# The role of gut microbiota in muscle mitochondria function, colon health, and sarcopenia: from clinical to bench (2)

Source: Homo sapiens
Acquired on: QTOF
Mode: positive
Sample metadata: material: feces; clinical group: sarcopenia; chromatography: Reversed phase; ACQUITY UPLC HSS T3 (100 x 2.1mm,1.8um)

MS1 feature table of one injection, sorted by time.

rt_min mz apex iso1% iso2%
10.87 81.070 7.6e2 - -
10.87 683.294 4.0e2 - -
10.87 107.086 3.3e2 - -
10.88 625.241 3.5e2 - -
10.89 158.964 3.8e2 - -
10.90 731.281 3.5e2 - -
10.90 599.408 3.1e2 - -
10.91 207.159 3.0e2 - -
10.94 548.300 8.2e2 - -
10.94 281.246 2.9e2 - -
10.94 585.248 5.0e2 - -
10.96 551.261 4.0e2 - -
10.96 163.133 2.6e2 - -
10.99 654.331 1.1e3 36 -
10.99 637.304 6.9e2 - -
10.99 659.286 4.6e2 - -
11.01 1098.480 5.5e2 - -
11.03 716.550 4.2e2 - -
11.03 279.232 3.8e2 - -
11.04 353.266 3.5e2 - -
11.05 469.328 3.0e2 - -
11.06 429.333 4.5e2 - -
11.06 600.466 3.7e2 - -
11.07 445.367 3.2e2 - -
11.08 567.295 7.4e2 - -
11.08 672.524 6.8e2 42 -
11.08 459.346 3.4e2 - -
11.09 628.498 1.1e3 - -
11.11 529.888 2.6e2 - -
11.12 349.273 3.9e2 - -
11.13 589.427 3.5e2 - -
11.13 369.298 7.2e2 - -
11.15 686.503 4.4e2 - -
11.15 153.127 4.2e2 - -
11.16 625.241 1.1e3 46 -
11.16 527.435 2.8e2 - -
11.17 203.034 4.3e2 - -
11.17 642.477 4.1e2 - -
11.18 629.501 4.2e2 - -
11.18 158.964 3.5e2 - -
11.18 645.364 3.4e2 - -
11.19 239.148 4.1e2 - -
11.20 297.279 6.6e2 - -
11.20 417.300 3.5e2 - -
11.21 151.096 4.2e2 - -
11.22 205.143 3.5e2 - -
11.22 391.342 3.3e2 - -
11.23 536.277 1.2e3 43 -
11.23 608.285 5.9e2 - -
11.23 585.475 5.3e2 - -
11.23 89.060 3.5e2 - -
11.23 354.337 7.3e2 - -
11.23 545.402 4.9e2 - -
11.23 376.318 4.7e2 - -
11.23 283.175 3.3e2 - -
11.24 541.450 6.6e2 - -
11.25 501.376 1.0e3 - -
11.25 364.343 4.2e2 - -
11.26 497.424 6.6e2 - -
11.26 195.122 4.1e2 - -
11.28 409.371 4.4e2 - -
11.28 424.363 3.4e2 - -
11.28 391.284 3.0e2 - -
11.28 107.967 4.1e2 - -
11.28 600.416 3.6e2 - -
11.30 413.323 9.4e2 33 -
11.30 453.398 7.0e2 - -
11.33 731.281 1.2e3 37 -
11.33 355.154 1.0e3 - -
11.33 87.044 6.2e2 - -
11.33 337.143 8.4e2 - -
11.33 135.117 5.7e2 - -
11.35 447.346 9.8e2 42 -
11.35 335.255 4.4e2 - -
11.35 313.274 4.2e2 - -
11.36 469.328 7.2e2 - -
11.38 565.279 3.7e2 - -
11.40 408.308 3.9e2 - -
11.40 228.129 2.7e2 - -
11.41 226.180 7.2e2 - -
11.42 399.308 2.6e2 - -
11.43 185.115 1.1e3 - -
11.46 415.320 4.2e2 - -
11.46 591.258 3.8e2 - -
11.47 328.321 6.0e2 - -
11.48 623.249 7.0e2 52 -
11.49 671.380 3.7e2 - -
11.50 158.964 3.2e2 - -
11.51 203.034 5.3e2 - -
11.51 715.287 3.6e2 - -
11.53 425.305 6.5e2 - -
11.53 165.091 5.0e2 - -
11.53 664.456 3.4e2 - -
11.55 226.180 6.4e2 - -
11.56 408.308 7.3e2 - -
11.56 455.333 6.9e2 - -
11.56 447.286 6.6e2 - -
11.56 685.434 3.0e2 - -
11.57 228.196 7.6e2 - -
11.57 244.191 5.2e2 - -
